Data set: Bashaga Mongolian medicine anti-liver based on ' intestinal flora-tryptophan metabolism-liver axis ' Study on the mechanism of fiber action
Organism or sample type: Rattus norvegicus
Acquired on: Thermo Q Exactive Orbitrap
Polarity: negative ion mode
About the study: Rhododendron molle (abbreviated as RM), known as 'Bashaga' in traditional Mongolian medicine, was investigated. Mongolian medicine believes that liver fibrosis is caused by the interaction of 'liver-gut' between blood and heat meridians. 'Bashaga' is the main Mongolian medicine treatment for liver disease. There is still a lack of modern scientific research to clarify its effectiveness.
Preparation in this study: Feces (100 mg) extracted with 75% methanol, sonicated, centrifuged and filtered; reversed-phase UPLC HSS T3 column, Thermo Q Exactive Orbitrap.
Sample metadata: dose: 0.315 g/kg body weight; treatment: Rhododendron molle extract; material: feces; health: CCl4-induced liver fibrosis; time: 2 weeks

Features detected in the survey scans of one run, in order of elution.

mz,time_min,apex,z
127.0135,6.34,4.4e4,-
179.8408,6.34,4.1e4,-
471.3435,6.37,5.1e5,-
431.3161,6.37,3.5e5,-
431.1834,6.37,1.8e5,-
479.3132,6.37,1.3e5,-
665.2365,6.37,9.7e4,-
433.2943,6.37,8.9e4,-
425.3379,6.37,7.3e4,-
637.4307,6.37,6.7e4,-
208.0585,6.37,6.1e4,-
480.3410,6.37,5.2e4,-
557.3134,6.37,4.0e4,-
401.0874,6.37,4.0e4,-
506.3195,6.37,3.7e4,-
469.2587,6.37,3.5e4,-
553.3385,6.37,3.3e4,-
407.3275,6.41,4.6e5,-
437.2403,6.41,1.6e5,-
343.2850,6.41,9.5e4,-
146.9600,6.41,8.5e4,-
333.2069,6.41,7.6e4,-
136.9085,6.41,6.0e4,-
543.2989,6.41,5.7e4,-
507.2780,6.41,5.5e4,-
351.2175,6.41,5.1e4,-
522.3511,6.41,4.0e4,-
341.2330,6.41,4.0e4,-
507.3682,6.41,3.4e4,-
102.9474,6.44,2.7e5,-
188.8937,6.44,2.5e5,-
551.3040,6.44,1.7e5,-
551.2685,6.44,1.3e5,-
120.8975,6.44,1.1e5,-
643.3229,6.44,1.1e5,1
104.9266,6.44,8.8e4,-
144.9421,6.44,8.3e4,-
460.3152,6.44,8.2e4,-
178.9149,6.44,7.8e4,-
320.8860,6.44,6.8e4,-
